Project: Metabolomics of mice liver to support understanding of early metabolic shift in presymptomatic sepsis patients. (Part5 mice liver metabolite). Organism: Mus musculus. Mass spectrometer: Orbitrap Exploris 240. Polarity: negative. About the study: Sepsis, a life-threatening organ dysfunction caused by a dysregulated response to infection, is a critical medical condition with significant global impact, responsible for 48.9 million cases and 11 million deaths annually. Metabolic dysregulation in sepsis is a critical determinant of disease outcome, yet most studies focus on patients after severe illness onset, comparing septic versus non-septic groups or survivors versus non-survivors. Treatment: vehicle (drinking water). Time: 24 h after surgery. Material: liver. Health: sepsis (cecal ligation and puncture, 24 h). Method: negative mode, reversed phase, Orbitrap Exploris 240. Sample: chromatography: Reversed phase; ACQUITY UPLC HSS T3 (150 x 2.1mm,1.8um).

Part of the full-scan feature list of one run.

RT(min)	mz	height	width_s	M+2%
13.68	203.074	3.9e4	6	-
13.68	579.812	3.5e4	28	-
13.68	350.858	3.5e4	6	-
13.68	157.863	3.3e4	24	-
13.69	292.883	3.7e4	10	-
13.69	611.717	3.4e4	7	-
13.70	426.829	3.7e4	38	-
13.71	262.858	3.4e4	13	-
13.71	417.849	3.3e4	10	-
13.72	304.915	5.8e4	7	-
13.72	365.884	4.4e4	55	-
13.72	468.816	3.3e4	13	-
13.73	212.921	6.6e4	23	-
13.73	598.854	4.3e4	86	-
13.73	257.920	3.7e4	14	-
13.73	318.798	3.4e4	14	-
13.73	319.890	3.3e4	9	-
13.73	602.764	3.2e4	5	-
13.74	747.691	5.0e4	51	-
13.74	141.936	3.5e4	9	-
13.74	404.954	3.4e4	11	-
13.74	100.953	3.2e4	7	-
13.75	535.807	3.3e4	7	-
13.77	165.894	5.2e4	14	-
13.77	174.952	3.5e4	28	-
13.79	270.971	3.7e4	5	-
13.79	214.880	3.5e4	5	-
13.79	507.876	3.4e4	5	-
13.80	200.859	1.7e5	3	-
13.80	474.781	4.8e4	16	-
13.80	246.908	3.5e4	17	-
13.82	522.776	4.3e4	8	-
13.82	463.890	4.2e4	60	-
13.82	398.887	4.1e4	9	-
13.82	327.831	3.9e4	32	-
13.82	517.779	3.7e4	17	-
13.82	114.949	3.7e4	10	-
13.82	154.974	3.6e4	7	-
13.82	166.994	3.6e4	26	-
13.82	748.724	3.5e4	9	-
13.82	221.842	3.3e4	10	-
13.83	102.934	9.8e4	5	-
13.83	203.074	5.3e4	7	-
13.83	308.864	4.9e4	26	-
13.83	407.879	4.4e4	12	-
13.83	659.751	4.3e4	4	-
13.83	202.929	4.2e4	18	-
13.83	367.877	4.2e4	38	-
13.83	527.808	4.2e4	9	-
13.83	250.884	4.1e4	41	-
13.83	349.903	4.1e4	36	-
13.83	328.891	3.8e4	9	-
13.83	306.924	3.8e4	7	-
13.83	417.850	3.6e4	13	-
13.83	189.889	3.5e4	10	-
13.83	597.789	3.4e4	14	-
13.83	181.907	3.3e4	12	-
13.83	355.849	3.3e4	18	-
13.84	145.924	3.9e4	11	-
13.85	204.974	3.6e4	9	-
13.85	690.748	3.4e4	4	-
13.85	679.704	3.3e4	9	-
13.86	168.836	3.5e4	6	-
13.88	594.838	3.3e4	5	-
13.89	624.707	4.0e4	8	-
13.89	624.753	3.3e4	5	-
13.90	384.874	4.1e4	11	-
13.90	464.803	4.0e4	24	-
13.90	325.906	3.8e4	7	-
13.90	186.934	3.6e4	18	-
13.90	336.846	3.6e4	7	-
13.90	319.890	3.5e4	16	-
13.91	309.857	4.0e4	22	-
13.92	102.932	1.9e5	3	-
13.92	145.924	1.8e5	3	-
13.92	134.895	1.7e5	3	-
13.92	219.951	1.5e5	37	-
13.92	83.931	1.4e5	3	-
13.92	338.874	1.3e5	3	-
13.92	212.911	1.3e5	3	-
13.92	142.929	1.1e5	3	-
13.92	127.942	1.1e5	3	-
13.92	241.914	1.1e5	7	-
13.92	259.872	6.3e4	4	-
13.92	500.784	6.0e4	11	-
13.92	235.827	5.3e4	7	-
13.92	202.929	5.2e4	7	-
13.92	611.718	5.1e4	15	-
13.92	583.811	4.3e4	7	-
13.92	307.893	4.2e4	5	-
13.92	357.922	4.1e4	63	-
13.92	216.870	4.0e4	42	-
13.92	187.097	3.9e4	16	-
13.92	136.892	3.9e4	7	-
13.92	147.939	3.9e4	17	-
13.92	244.884	3.9e4	11	-
13.92	130.940	3.9e4	3	-
13.92	306.925	3.8e4	3	-
13.92	482.811	3.8e4	3	-
13.92	136.906	3.6e4	18	-
13.92	191.937	3.4e4	9	-
13.93	183.856	9.8e4	4	-
13.93	201.867	4.8e4	3	-
13.93	251.915	4.4e4	34	-
13.93	271.874	4.0e4	65	-
13.93	261.881	3.5e4	3	-
13.93	344.864	3.3e4	7	-
13.94	186.853	4.2e4	5	-
13.94	266.896	3.9e4	40	-
13.95	507.835	4.2e4	7	-
13.95	130.984	4.2e4	19	-
13.99	556.721	3.6e4	5	-
14.00	657.750	5.8e4	81	-
14.00	155.897	3.4e4	30	-
14.01	619.767	4.4e4	22	-
14.02	178.961	4.4e4	8	-
14.02	199.887	3.9e4	11	-
14.04	224.909	5.7e4	40	-
14.04	236.879	3.5e4	8	-
14.04	130.984	3.3e4	11	-
14.05	102.934	9.1e4	10	-
14.05	209.919	4.7e4	9	-
14.05	372.901	4.2e4	41	-
14.05	468.816	3.5e4	5	-
14.05	191.843	3.4e4	10	-
14.06	747.692	4.6e4	23	-
14.06	610.810	4.0e4	22	-
14.06	860.678	3.6e4	12	-
14.06	369.878	3.2e4	3	-
14.07	184.890	3.5e4	6	-
14.07	178.904	3.2e4	5	-
14.08	218.952	3.7e4	25	-
14.08	450.843	3.4e4	9	-
14.08	251.852	3.2e4	5	-
14.10	212.921	5.0e4	9	-
14.10	455.786	3.9e4	5	-
14.11	518.831	3.7e4	8	-
14.11	260.916	3.7e4	5	-
14.11	327.906	3.3e4	11	-
14.12	417.848	4.1e4	5	-
14.12	166.994	3.8e4	18	-
14.12	553.876	3.7e4	42	-
14.12	522.776	3.7e4	13	-
14.14	598.855	3.5e4	18	-
14.15	672.781	4.0e4	12	-
14.16	216.870	3.7e4	19	-
14.16	325.907	3.4e4	8	-
14.16	236.879	3.3e4	5	-
14.17	285.853	4.6e4	76	-
14.18	184.856	2.1e5	3	-
14.18	127.942	1.7e5	3	-
14.18	225.799	1.6e5	3	-
14.18	114.949	1.6e5	3	-
14.18	202.929	1.4e5	4	-
14.18	262.858	1.3e5	5	-
14.18	174.926	1.2e5	4	-
14.18	231.871	1.0e5	5	-
14.18	131.944	7.2e4	4	-
14.18	526.810	6.5e4	5	-
14.18	222.841	6.3e4	7	-
14.18	624.804	5.5e4	7	-
14.18	143.914	5.3e4	9	-
14.18	550.799	4.9e4	87	-
14.18	367.877	4.4e4	22	-
14.18	611.717	4.2e4	13	-
14.18	228.897	4.0e4	32	-
14.18	305.870	3.9e4	27	-
14.18	654.721	3.6e4	5	-
14.18	437.814	3.6e4	14	-
14.18	136.906	3.5e4	14	-
14.19	165.894	5.4e4	16	-
14.19	230.905	3.4e4	16	-
14.19	426.829	3.3e4	36	-
14.20	147.935	4.6e4	41	-
14.22	597.790	1.8e5	9	-
14.22	561.866	1.6e5	5	-
14.22	223.901	1.5e5	31	-
14.22	280.869	1.4e5	5	-
14.22	406.862	1.3e5	5	-
14.22	203.087	1.1e5	7	-
14.22	583.811	1.1e5	6	-
14.22	124.891	8.3e4	16	-
14.22	678.794	8.1e4	5	-
14.22	673.742	7.3e4	49	-
14.22	482.811	6.3e4	12	-
14.22	203.074	6.2e4	6	-
14.22	236.920	4.2e4	62	-
14.22	244.884	4.2e4	22	-
14.22	474.781	3.9e4	10	-
14.22	287.939	3.8e4	7	-
14.22	292.883	3.8e4	34	-
14.22	187.873	3.6e4	7	-
14.22	517.779	3.6e4	5	-
14.22	237.959	3.5e4	7	-
14.22	130.939	3.4e4	16	-
14.23	102.934	8.4e4	10	-
14.23	157.863	3.8e4	17	-
14.23	156.895	3.4e4	18	-
14.23	257.920	3.4e4	29	-
14.23	191.946	3.4e4	8	-
14.23	260.917	3.3e4	9	-
14.24	340.203	3.7e4	4	-
14.24	535.808	3.5e4	4	-
14.24	192.890	3.2e4	4	-
14.25	206.855	3.3e4	6	-
14.26	104.929	4.2e4	47	-
14.26	141.936	3.5e4	34	-
14.27	397.139	5.5e4	12	-
14.27	86.947	4.3e4	7	-
14.27	210.916	4.2e4	7	-
14.27	507.876	3.4e4	20	-
14.28	223.901	1.6e5	21	-
14.28	418.846	4.7e4	32	-
14.28	672.780	4.1e4	42	-
14.28	271.874	3.9e4	8	-
14.28	561.865	3.9e4	7	-
14.28	186.853	3.8e4	3	-
14.28	289.895	3.5e4	12	-
14.28	385.164	3.5e4	18	-
14.28	673.707	3.2e4	3	-
14.29	519.778	4.7e4	57	-
14.29	349.867	4.4e4	13	-
14.29	224.909	3.7e4	6	-
14.30	295.882	6.3e4	28	-
14.30	384.874	4.4e4	14	-
14.30	266.896	3.6e4	4	-
14.31	130.984	3.7e4	9	-
14.31	261.881	3.5e4	12	-
14.34	524.776	4.6e4	5	-
14.34	444.879	3.7e4	14	-
14.35	619.767	3.8e4	20	-
14.36	191.932	4.3e4	5	-
14.37	598.855	4.6e4	16	-
14.37	544.819	4.1e4	30	-
14.37	101.981	3.8e4	12	-
14.37	293.179	3.7e4	18	-
14.37	147.942	3.5e4	52	-
14.37	134.875	3.3e4	3	-
14.37	477.141	3.3e4	7	-
14.38	463.890	5.6e4	36	-
14.38	349.903	4.8e4	40	-
14.38	195.855	4.3e4	24	-
14.38	610.810	3.6e4	10	-
14.39	712.458	5.9e4	9	-
14.39	304.915	5.8e4	14	-
14.39	312.172	5.1e4	44	-
14.39	224.909	3.4e4	3	-
14.40	464.164	1.9e5	14	-
14.40	456.132	9.6e4	13	-
14.40	633.167	6.3e4	16	-
14.40	518.832	4.2e4	8	-
14.40	172.830	3.5e4	7	-
14.40	778.711	3.3e4	11	-
14.41	575.125	6.1e4	11	-
14.41	445.239	6.1e4	11	-
14.41	473.191	6.1e4	15	-
14.41	501.155	3.9e4	8	-
14.42	142.929	4.6e4	7	-
14.42	410.198	3.9e4	11	-
14.42	542.179	3.6e4	6	-
14.42	587.126	3.5e4	5	-
14.42	565.097	3.2e4	9	-
14.43	383.190	1.8e5	5	-
14.43	402.164	1.5e5	10	31
14.43	454.135	1.5e5	13	-
14.43	444.106	8.1e4	13	-
14.43	487.170	7.2e4	13	-
14.43	440.155	6.6e4	13	-
14.43	624.755	4.6e4	5	-
14.43	397.139	4.4e4	7	-
14.43	260.902	3.9e4	61	-
14.45	460.213	1.7e5	13	-
14.45	450.184	1.5e5	13	32
14.45	470.198	8.7e4	10	-
14.45	446.103	6.8e4	10	-
14.45	358.841	5.4e4	55	-
14.45	390.873	5.3e4	17	-
14.45	553.876	4.7e4	41	-
14.45	372.901	4.4e4	15	-
14.45	468.816	4.1e4	22	-
14.45	201.867	4.1e4	5	-
14.45	289.895	4.0e4	12	-
14.45	136.892	3.8e4	13	-
14.45	340.203	3.7e4	3	-
14.45	235.827	3.3e4	8	-
14.46	466.161	6.8e4	10	-
14.46	308.864	3.9e4	23	-
14.46	474.781	3.7e4	13	-
14.46	414.851	3.6e4	11	-
14.46	148.939	3.5e4	4	-
14.46	442.152	3.5e4	11	-
14.47	265.148	4.7e4	61	-
14.47	503.155	4.6e4	15	-
14.47	228.897	4.3e4	26	-
14.47	218.868	4.1e4	14	-
14.47	262.858	3.5e4	10	-
14.47	250.884	3.4e4	7	-
14.48	465.166	5.2e4	16	-
14.48	419.240	4.2e4	9	-
14.48	166.994	3.7e4	13	-
14.48	464.880	3.2e4	8	-
14.49	260.917	4.2e4	31	-
14.50	507.876	4.7e4	8	-
14.50	181.907	4.0e4	24	-
14.50	136.906	3.6e4	14	-
14.50	155.897	3.4e4	8	-
14.50	159.887	3.4e4	33	-
14.51	193.839	4.7e4	30	-
14.51	404.955	3.7e4	11	-
14.51	594.838	3.5e4	16	-
14.51	319.890	3.2e4	5	-
14.52	191.932	4.6e4	8	-
14.52	522.776	3.9e4	3	-
14.53	149.004	4.3e4	62	-
14.53	189.889	3.2e4	5	-
14.54	136.872	3.8e4	5	-
14.54	611.718	3.6e4	9	-
14.54	191.843	3.5e4	17	-
14.54	407.879	3.5e4	5	-
14.56	582.881	4.5e4	38	-
14.56	172.830	3.6e4	7	-
14.57	230.905	3.4e4	7	-
14.57	187.097	3.3e4	5	-
14.59	154.974	4.2e4	18	-
14.59	134.875	3.6e4	11	-
14.60	257.920	4.0e4	11	-
14.60	201.867	4.0e4	9	-
14.60	86.947	3.5e4	14	-
14.61	191.946	4.0e4	15	-
14.61	754.739	3.8e4	9	-
14.61	165.894	3.5e4	14	-
14.62	209.919	6.1e4	15	-
14.62	278.890	4.8e4	43	-
14.62	358.841	4.7e4	11	-
14.62	220.945	3.6e4	6	-
14.62	224.909	3.5e4	6	-
14.62	612.749	3.3e4	7	-
14.63	325.907	3.6e4	12	-
14.64	318.798	3.6e4	14	-
14.64	143.914	3.4e4	10	-
14.65	89.941	5.4e4	109	-
14.65	130.984	4.3e4	28	-
14.65	204.974	3.4e4	14	-
14.68	192.890	3.3e4	13	-
14.69	604.792	4.4e4	35	-
14.70	342.854	4.7e4	69	-
14.70	276.896	3.5e4	14	-
14.70	186.934	3.4e4	9	-
14.70	417.849	3.3e4	17	-
14.72	538.801	3.5e4	5	-
14.72	397.138	3.3e4	11	-
14.73	498.785	1.6e5	3	-
14.73	350.857	1.1e5	4	-
14.73	561.866	8.2e4	16	-
14.73	262.858	7.9e4	3	-
14.73	199.851	7.4e4	5	-
14.73	280.869	7.4e4	3	-
14.73	583.811	7.0e4	10	-
14.73	202.929	5.1e4	16	-
14.73	336.879	4.5e4	5	-
14.73	191.932	4.3e4	7	-
14.73	550.799	4.1e4	29	-
14.73	230.905	4.0e4	9	-
14.73	231.871	3.4e4	10	-
14.75	147.939	3.2e4	37	-
14.76	464.802	4.2e4	20	-
14.76	294.880	4.1e4	58	-
14.76	333.865	3.3e4	6	-
14.77	349.867	4.1e4	20	-
14.77	186.853	3.8e4	5	-
14.77	218.952	3.6e4	26	-
14.77	172.894	3.2e4	6	-
14.79	754.739	4.4e4	13	-
14.79	738.767	4.1e4	36	-
14.79	778.711	3.5e4	18	-
14.80	619.767	4.5e4	9	-
14.80	793.690	3.6e4	14	-
14.80	598.854	3.4e4	11	-
14.80	320.834	3.3e4	22	-
14.81	166.994	4.3e4	14	-
14.81	318.798	3.5e4	6	-
14.83	284.878	3.7e4	21	-
14.83	488.779	3.5e4	5	-
14.84	426.829	3.4e4	10	-
14.85	297.864	5.9e4	4	-
14.85	385.164	4.6e4	10	-
14.85	147.935	3.5e4	20	-
14.86	212.911	1.6e5	4	-
14.86	183.856	1.2e5	3	-
14.86	225.799	7.2e4	5	-
14.86	312.836	6.9e4	7	-
14.86	397.139	3.9e4	10	-
14.86	556.720	3.4e4	17	-
14.86	128.871	3.4e4	9	-
14.86	522.776	3.2e4	10	-
14.87	246.908	3.5e4	14	-
14.88	517.779	3.3e4	11	-
14.89	86.947	3.8e4	5	-
14.89	679.705	3.2e4	12	-
14.91	644.851	3.7e4	8	-
14.92	464.802	3.7e4	5	-
14.93	754.077	3.9e4	5	-
14.93	463.890	3.7e4	6	-
14.93	325.907	3.6e4	10	-
14.93	455.787	3.3e4	18	-
14.94	202.929	4.0e4	9	-
14.95	262.858	3.5e4	7	-
